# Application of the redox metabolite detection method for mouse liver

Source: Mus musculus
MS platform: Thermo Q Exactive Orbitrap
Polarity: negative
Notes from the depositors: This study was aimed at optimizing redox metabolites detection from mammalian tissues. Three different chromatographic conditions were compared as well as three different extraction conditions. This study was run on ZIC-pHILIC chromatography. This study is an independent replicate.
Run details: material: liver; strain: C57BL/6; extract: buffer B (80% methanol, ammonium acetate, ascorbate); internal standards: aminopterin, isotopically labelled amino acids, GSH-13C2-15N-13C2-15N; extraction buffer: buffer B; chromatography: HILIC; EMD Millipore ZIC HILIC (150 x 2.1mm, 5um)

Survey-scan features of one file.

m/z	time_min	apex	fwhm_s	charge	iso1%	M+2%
94.993	8.06	4.2e4	86	-	-	-
357.031	8.06	3.2e4	5	-	-	-
101.005	8.06	2.9e4	8	-	-	-
269.212	8.06	2.4e4	5	-	-	-
429.074	8.06	2.3e4	13	-	-	-
309.280	8.06	2.3e4	3	-	-	-
295.026	8.06	2.3e4	9	-	-	-
519.151	8.06	2.2e4	15	-	-	-
223.077	8.06	2.1e4	9	-	-	-
80.012	8.06	1.9e4	14	-	-	-
511.024	8.06	1.8e4	10	-	-	-
625.063	8.08	3.4e4	12	1	43	-
123.902	8.09	9.3e4	57	-	-	-
459.054	8.09	5.5e4	11	-	-	-
309.014	8.09	5.1e4	13	-	-	-
452.072	8.09	5.0e4	12	-	-	-
767.112	8.09	4.2e4	12	-	-	-
246.047	8.09	3.4e4	9	-	-	-
131.071	8.09	3.0e4	30	-	-	-
192.103	8.09	2.8e4	17	-	-	-
396.027	8.09	2.2e4	6	-	-	-
458.058	8.09	2.1e4	5	-	-	-
413.009	8.09	1.8e4	8	-	-	-
617.076	8.11	2.3e4	11	-	-	-
245.114	8.11	8.1e4	14	-	-	-
190.988	8.11	7.1e4	26	-	-	-
346.118	8.11	2.3e4	21	-	-	-
236.174	8.11	1.9e4	9	-	-	-
287.039	8.11	1.8e4	11	-	-	-
403.063	8.13	4.3e4	11	-	-	-
330.996	8.13	2.2e4	12	-	-	-
295.054	8.14	7.2e4	15	-	-	-
238.007	8.14	6.7e4	29	-	-	-
135.039	8.14	6.0e4	8	-	-	-
172.986	8.14	4.9e4	20	-	-	-
352.988	8.14	3.1e4	11	-	-	-
364.991	8.14	3.0e4	3	-	-	-
151.077	8.14	2.7e4	23	-	-	-
495.032	8.14	2.5e4	5	-	-	-
86.025	8.14	2.4e4	12	-	-	-
377.006	8.14	2.2e4	9	-	-	-
238.128	8.14	2.0e4	5	-	-	-
352.978	8.14	2.0e4	8	-	-	-
473.051	8.16	5.2e4	8	-	-	-
337.013	8.16	7.1e4	12	-	-	-
331.006	8.16	3.8e4	15	-	-	-
135.014	8.16	3.7e4	9	-	-	-
278.950	8.16	3.6e4	11	-	-	-
212.979	8.16	2.7e4	11	-	-	-
154.996	8.16	2.1e4	6	-	-	-
333.996	8.16	2.1e4	11	-	-	-
335.043	8.16	2.0e4	11	-	-	-
149.061	8.16	1.9e4	29	-	-	-
244.985	8.16	1.9e4	7	-	-	-
72.970	8.16	1.8e4	12	-	-	-
334.992	8.19	8.1e4	18	-	-	-
316.981	8.19	4.7e4	22	-	-	-
230.980	8.19	3.9e4	14	-	-	-
315.056	8.19	3.3e4	12	-	-	-
260.986	8.19	2.4e4	8	-	-	-
236.997	8.19	2.1e4	14	-	-	-
297.244	8.19	2.0e4	12	-	-	-
180.989	8.19	2.0e4	6	-	-	-
730.103	8.19	2.0e4	12	-	-	-
201.077	8.19	1.8e4	11	-	-	-
262.976	8.21	1.1e5	12	-	-	-
156.943	8.21	6.2e4	9	-	-	-
395.969	8.21	5.2e4	3	-	-	-
327.057	8.21	3.9e4	6	-	-	-
93.019	8.21	3.4e4	9	-	-	-
331.029	8.21	3.2e4	6	-	-	-
201.113	8.21	3.0e4	17	-	-	-
96.985	8.21	2.6e4	32	-	-	-
298.943	8.21	2.5e4	3	-	-	-
346.056	8.21	2.3e4	12	-	-	-
267.025	8.21	2.1e4	11	-	-	-
437.026	8.23	7.7e4	12	-	-	-
202.036	8.24	9.7e4	17	-	-	-
594.063	8.24	5.9e4	11	1	30	-
302.969	8.24	4.6e4	12	-	-	-
308.995	8.24	4.4e4	10	-	-	-
125.900	8.24	4.1e4	8	-	-	-
386.973	8.24	3.1e4	12	-	-	-
97.004	8.24	3.0e4	12	-	-	-
324.058	8.24	2.9e4	7	-	-	-
208.935	8.24	2.6e4	12	-	-	-
353.090	8.24	2.4e4	9	-	-	-
280.207	8.24	2.2e4	3	-	-	-
296.952	8.24	2.2e4	11	-	-	-
165.906	8.24	1.9e4	8	-	-	-
134.047	8.26	1.2e5	38	-	-	-
425.569	8.26	6.1e4	6	-	-	-
364.991	8.26	3.8e4	3	-	-	-
142.998	8.26	2.9e4	17	-	-	-
179.019	8.26	2.3e4	9	-	-	-
108.046	8.26	2.0e4	11	-	-	-
274.130	8.26	2.0e4	6	-	-	-
318.943	8.26	1.9e4	15	-	-	-
286.038	8.28	2.2e4	11	-	-	-
157.037	8.29	9.4e4	14	-	-	-
116.072	8.29	8.7e4	26	-	-	-
345.104	8.29	6.0e4	13	-	-	-
198.954	8.29	4.9e4	20	-	-	-
325.095	8.29	4.9e4	11	1	16	-
616.046	8.29	3.6e4	8	-	-	-
199.098	8.29	2.8e4	36	-	-	-
140.966	8.29	2.4e4	9	-	-	-
135.945	8.29	1.9e4	9	-	-	-
349.091	8.31	6.0e4	12	1	14	-
140.978	8.31	8.4e4	18	-	-	-
111.009	8.31	5.5e4	24	-	-	-
152.535	8.31	5.1e4	14	-	-	-
203.054	8.31	2.8e4	9	-	-	-
141.056	8.31	2.4e4	21	-	-	-
105.056	8.31	2.4e4	15	-	-	-
199.134	8.31	2.2e4	14	-	-	-
298.914	8.31	2.1e4	12	-	-	-
125.061	8.31	2.0e4	11	-	-	-
197.155	8.31	2.0e4	15	-	-	-
162.093	8.31	1.9e4	17	-	-	-
276.932	8.33	1.9e4	14	-	-	-
156.943	8.34	9.0e4	8	-	-	-
262.908	8.34	3.5e4	12	-	-	-
173.958	8.34	2.5e4	20	-	-	-
400.868	8.34	2.4e4	8	-	-	-
226.997	8.34	2.4e4	15	-	-	-
211.134	8.34	2.3e4	8	-	-	-
220.936	8.34	2.0e4	8	-	-	-
350.083	8.34	1.9e4	14	-	-	-
392.052	8.36	3.0e4	11	-	-	-
306.985	8.36	3.0e4	7	-	-	-
257.982	8.36	2.1e4	3	-	-	-
185.009	8.36	1.3e5	6	-	-	-
122.968	8.36	9.3e4	20	-	-	-
204.913	8.36	8.0e4	17	-	-	-
275.041	8.36	7.5e4	23	1	17	-
222.915	8.36	7.4e4	14	-	-	-
370.070	8.36	5.1e4	13	-	-	-
180.958	8.36	2.9e4	15	-	-	-
136.975	8.36	2.7e4	15	-	-	-
328.879	8.36	2.6e4	8	-	-	-
364.991	8.36	2.5e4	3	-	-	-
342.075	8.36	2.4e4	11	-	-	-
194.940	8.36	2.2e4	24	-	-	-
328.926	8.36	2.2e4	6	-	-	-
350.870	8.36	2.0e4	12	-	-	-
312.915	8.36	2.0e4	12	-	-	-
123.020	8.36	2.0e4	15	-	-	-
212.075	8.36	1.9e4	8	-	-	-
310.878	8.38	2.8e4	11	-	-	-
154.948	8.39	8.3e4	18	-	-	-
244.906	8.39	4.8e4	17	-	-	-
294.904	8.39	4.1e4	11	-	-	-
258.921	8.39	3.9e4	12	-	-	-
135.037	8.39	3.8e4	11	-	-	-
184.968	8.39	3.4e4	21	-	-	-
105.936	8.39	3.2e4	20	-	-	-
334.897	8.39	3.0e4	9	-	-	-
138.942	8.39	2.9e4	15	-	-	-
320.896	8.39	2.6e4	14	-	-	-
272.062	8.39	2.4e4	9	-	-	-
223.134	8.39	2.3e4	5	-	-	-
166.958	8.39	2.3e4	17	-	-	-
114.936	8.39	2.3e4	17	-	-	-
246.930	8.39	2.3e4	9	-	-	-
190.036	8.39	2.1e4	12	-	-	-
206.950	8.41	9.6e4	18	-	-	-
162.960	8.41	9.6e4	18	-	-	-
376.137	8.41	6.9e4	12	-	-	-
117.056	8.41	3.0e4	38	-	-	-
163.025	8.41	2.5e4	11	-	-	-
126.020	8.41	1.8e4	9	-	-	-
157.051	8.44	2.6e4	6	-	-	-
233.191	8.44	2.0e4	11	-	-	-
99.009	8.46	7.4e4	6	-	-	-
127.040	8.46	3.7e4	20	-	-	-
130.051	8.46	2.6e4	32	-	-	-
133.014	8.46	2.5e4	39	-	-	-
94.978	8.46	2.4e4	6	-	-	-
315.094	8.49	6.3e4	15	-	-	-
232.925	8.49	4.5e4	4	-	-	-
182.010	8.49	2.4e4	17	-	-	-
170.997	8.49	2.1e4	15	-	-	-
224.028	8.49	2.1e4	10	-	-	-
300.040	8.49	2.1e4	18	-	-	-
127.004	8.49	2.0e4	9	-	-	-
149.995	8.49	1.9e4	6	-	-	-
207.012	8.49	1.8e4	9	-	-	-
322.998	8.51	3.3e4	11	-	-	-
279.008	8.51	2.9e4	3	-	-	-
221.182	8.51	2.8e4	5	-	-	-
252.926	8.51	2.3e4	12	-	-	-
84.991	8.51	2.2e4	15	-	-	-
190.955	8.51	2.1e4	9	-	-	-
242.176	8.51	2.0e4	6	-	-	-
327.181	8.51	1.9e4	24	-	-	-
239.115	8.53	1.9e4	15	-	-	-
96.978	8.54	9.6e4	14	-	-	-
353.071	8.54	5.4e4	11	-	-	-
183.103	8.54	3.3e4	54	-	-	-
128.997	8.54	2.2e4	32	-	-	-
83.014	8.56	5.3e4	6	-	-	-
141.980	8.56	3.6e4	17	-	-	-
272.991	8.56	2.3e4	4	-	-	-
173.118	8.56	2.1e4	9	-	-	-
86.025	8.56	1.9e4	21	-	-	-
299.036	8.58	4.0e4	13	-	-	-
257.026	8.59	5.7e4	11	-	-	-
289.054	8.59	4.0e4	6	-	-	-
220.147	8.59	3.8e4	8	-	-	-
251.009	8.59	3.4e4	15	-	-	-
163.113	8.59	3.2e4	41	-	-	-
111.045	8.59	3.2e4	68	-	-	-
123.056	8.59	3.1e4	57	-	-	-
116.035	8.59	3.1e4	27	-	-	-
221.047	8.59	3.1e4	14	-	-	-
153.020	8.59	2.9e4	23	-	-	-
258.943	8.59	2.1e4	15	-	-	-
166.051	8.59	1.8e4	9	-	-	-
287.011	8.61	8.0e4	3	-	-	-
280.029	8.61	5.9e4	17	-	-	-
416.948	8.61	4.1e4	5	-	-	-
306.985	8.61	4.1e4	5	-	-	-
257.982	8.61	3.2e4	5	-	-	-
196.011	8.61	3.2e4	21	-	-	-
228.999	8.61	2.7e4	4	-	-	-
250.948	8.61	2.2e4	6	-	-	-
453.092	8.61	2.1e4	11	-	-	-
377.043	8.61	1.8e4	5	-	-	-
139.077	8.61	1.8e4	20	-	-	-
391.110	8.63	2.1e4	11	-	-	-
96.977	8.64	1.1e5	6	-	-	-
195.066	8.64	9.4e4	14	-	-	-
308.099	8.64	8.5e4	15	-	-	-
399.096	8.64	8.1e4	11	1	21	-
339.075	8.64	3.7e4	14	-	-	-
225.186	8.64	3.7e4	9	-	-	-
200.054	8.64	3.5e4	11	-	-	-
137.036	8.64	3.2e4	17	-	-	-
191.068	8.64	3.1e4	11	-	-	-
168.012	8.64	3.1e4	11	-	-	-
233.007	8.64	3.1e4	16	-	-	-
154.015	8.64	2.6e4	42	-	-	-
234.158	8.64	2.6e4	28	-	-	-
344.980	8.64	2.6e4	15	-	-	-
163.025	8.64	2.5e4	9	-	-	-
417.071	8.64	2.5e4	12	-	-	-
257.240	8.64	2.4e4	5	-	-	-
337.206	8.64	2.4e4	6	-	-	-
211.134	8.64	2.0e4	11	-	-	-
336.092	8.64	1.9e4	9	-	-	-
460.331	8.64	1.8e4	5	-	-	-
93.019	8.66	4.4e4	20	-	-	-
178.044	8.66	4.3e4	14	-	-	-
141.019	8.66	4.0e4	78	-	-	-
159.030	8.66	3.7e4	27	-	-	-
142.051	8.66	3.5e4	12	-	-	-
195.122	8.66	3.0e4	14	-	-	-
166.044	8.66	2.8e4	18	-	-	-
395.013	8.66	2.7e4	11	-	-	-
96.009	8.66	2.6e4	63	-	-	-
140.036	8.66	2.5e4	6	-	-	-
398.100	8.66	2.3e4	9	-	-	-
353.008	8.66	2.1e4	11	-	-	-
563.165	8.66	2.0e4	15	-	-	-
405.083	8.66	1.8e4	13	-	-	-
279.053	8.69	1.0e5	3	-	-	-
83.014	8.69	7.5e4	8	-	-	-
218.950	8.69	4.6e4	26	-	-	-
72.993	8.69	4.2e4	29	-	-	-
375.115	8.69	3.6e4	14	-	-	-
241.145	8.69	3.6e4	5	-	-	-
153.092	8.69	3.4e4	17	-	-	-
213.143	8.69	3.0e4	38	-	-	-
439.149	8.69	2.7e4	12	-	-	-
141.004	8.69	2.7e4	8	-	-	-
152.035	8.69	2.6e4	35	-	-	-
201.038	8.69	2.6e4	11	-	-	-
435.074	8.69	2.4e4	12	-	-	-
381.102	8.69	2.2e4	6	-	-	-
299.044	8.69	2.2e4	12	-	-	-
297.244	8.69	1.8e4	20	-	-	-
141.017	8.71	1.0e5	30	-	-	-
125.024	8.71	9.8e4	37	-	-	-
96.977	8.71	9.8e4	5	-	-	-
111.009	8.71	7.5e4	17	-	-	-
198.059	8.71	7.1e4	15	-	-	-
372.103	8.71	5.5e4	12	-	-	-
150.002	8.71	4.1e4	218	-	-	-
261.059	8.71	3.8e4	12	-	-	-
185.020	8.71	3.4e4	20	-	-	-
273.073	8.71	2.9e4	8	-	-	-
332.085	8.71	2.6e4	12	-	-	-
277.042	8.71	2.2e4	6	-	-	-
227.129	8.71	2.1e4	8	-	-	-
244.032	8.71	2.1e4	11	-	-	-
297.153	8.74	1.0e5	20	-	-	-
266.151	8.74	5.7e4	3	-	-	-
309.174	8.74	5.1e4	22	-	-	-
298.029	8.74	4.1e4	15	-	-	-
86.970	8.74	3.9e4	20	-	-	-
191.068	8.74	3.8e4	9	-	-	-
116.080	8.74	3.4e4	21	-	-	-
306.986	8.74	3.1e4	6	-	-	-
145.014	8.74	3.1e4	14	-	-	-
294.180	8.74	3.1e4	19	-	-	-
151.077	8.74	2.9e4	11	-	-	-
74.025	8.74	2.9e4	17	-	-	-
479.088	8.74	2.8e4	11	-	-	-
187.061	8.74	2.8e4	11	-	-	-
306.088	8.74	2.7e4	11	-	-	-
148.991	8.74	2.5e4	8	-	-	-
249.171	8.74	2.2e4	25	-	-	-
162.960	8.74	2.2e4	11	-	-	-
377.003	8.74	2.2e4	9	-	-	-
353.090	8.74	2.2e4	8	-	-	-
112.999	8.74	2.0e4	8	-	-	-
293.019	8.74	1.9e4	6	-	-	-
258.047	8.76	4.8e4	10	-	-	-
153.017	8.76	1.1e5	27	-	-	-
686.103	8.76	9.6e4	13	1	31	-
307.085	8.76	8.5e4	17	-	-	-
123.062	8.76	7.2e4	17	-	-	-
305.065	8.76	5.9e4	12	-	-	-
113.036	8.76	5.7e4	20	-	-	-
205.052	8.76	5.0e4	27	-	-	-
143.557	8.76	4.5e4	15	-	-	-
303.125	8.76	3.9e4	9	-	-	-
195.125	8.76	3.5e4	14	-	-	-
146.961	8.76	3.1e4	8	-	-	-
169.098	8.76	3.0e4	53	-	-	-
247.063	8.76	2.8e4	11	-	-	-
127.001	8.76	2.7e4	29	-	-	-
236.174	8.76	2.4e4	6	-	-	-
233.191	8.76	2.4e4	9	-	-	-
211.084	8.76	2.3e4	6	-	-	-
280.207	8.76	2.3e4	11	-	-	-
118.966	8.76	1.9e4	21	-	-	-
248.065	8.78	4.0e4	13	-	-	-
282.009	8.78	3.4e4	8	-	-	-
473.240	8.78	3.2e4	13	-	-	-
125.001	8.79	8.6e4	15	-	-	-
310.102	8.79	8.1e4	12	-	-	-
137.036	8.79	6.3e4	16	-	-	-
174.956	8.79	3.6e4	29	-	-	-
110.072	8.79	3.6e4	9	-	-	-
96.985	8.79	3.4e4	18	-	-	-
421.587	8.79	3.0e4	8	-	-	-
136.052	8.79	2.5e4	9	-	-	-
327.181	8.79	2.3e4	15	-	-	-
464.096	8.79	2.1e4	14	-	-	-
343.137	8.79	2.0e4	11	-	-	-
142.998	8.79	1.9e4	8	-	-	-
331.114	8.81	5.3e4	10	-	-	-
401.076	8.81	3.9e4	11	-	-	-
181.029	8.81	7.4e4	15	-	-	-
83.014	8.81	7.1e4	6	-	-	-
155.059	8.81	6.3e4	12	-	-	-
365.052	8.81	3.4e4	11	-	-	-
252.030	8.81	3.2e4	3	-	-	-
156.943	8.81	3.1e4	8	-	-	-
353.201	8.81	3.0e4	20	-	-	-
257.240	8.81	1.9e4	3	-	-	-
251.165	8.81	1.8e4	6	-	-	-
78.959	8.81	1.8e4	9	-	-	-
463.094	8.83	8.7e4	14	-	-	-
462.097	8.83	2.1e4	12	-	-	-
393.543	8.84	5.7e4	9	2	53	-
367.130	8.84	4.3e4	8	-	-	-
196.011	8.84	4.0e4	21	-	-	-
127.040	8.84	3.1e4	12	-	-	-
166.023	8.84	2.7e4	23	-	-	-
323.041	8.84	2.6e4	6	-	-	-
140.035	8.84	2.3e4	8	-	-	-
270.003	8.84	2.3e4	6	-	-	-
342.048	8.84	2.2e4	12	-	-	-
236.105	8.84	2.1e4	9	-	-	-
274.177	8.86	2.3e4	6	-	-	-
255.032	8.86	1.1e5	9	-	-	-
282.034	8.86	8.6e4	16	-	-	-
301.059	8.86	7.9e4	7	-	-	-
130.051	8.86	7.3e4	19	-	-	-
227.993	8.86	5.1e4	17	-	-	-
310.126	8.86	4.3e4	12	-	-	-
277.033	8.86	3.5e4	9	-	-	-
385.117	8.86	3.3e4	10	-	-	-
269.964	8.86	3.0e4	5	-	-	-
310.115	8.86	2.9e4	8	-	-	-
514.102	8.86	2.9e4	6	-	-	-
294.135	8.86	2.8e4	21	-	-	-
131.071	8.86	2.3e4	17	-	-	-
188.093	8.86	2.2e4	7	-	-	-
168.013	8.86	2.2e4	8	-	-	-
74.994	8.86	2.1e4	6	-	-	-
163.025	8.86	2.1e4	6	-	-	-
268.104	8.86	2.1e4	5	-	-	-
159.103	8.86	2.0e4	14	-	-	-
444.087	8.86	2.0e4	6	-	-	-
265.019	8.86	1.9e4	5	-	-	-
269.212	8.86	1.9e4	15	-	-	-
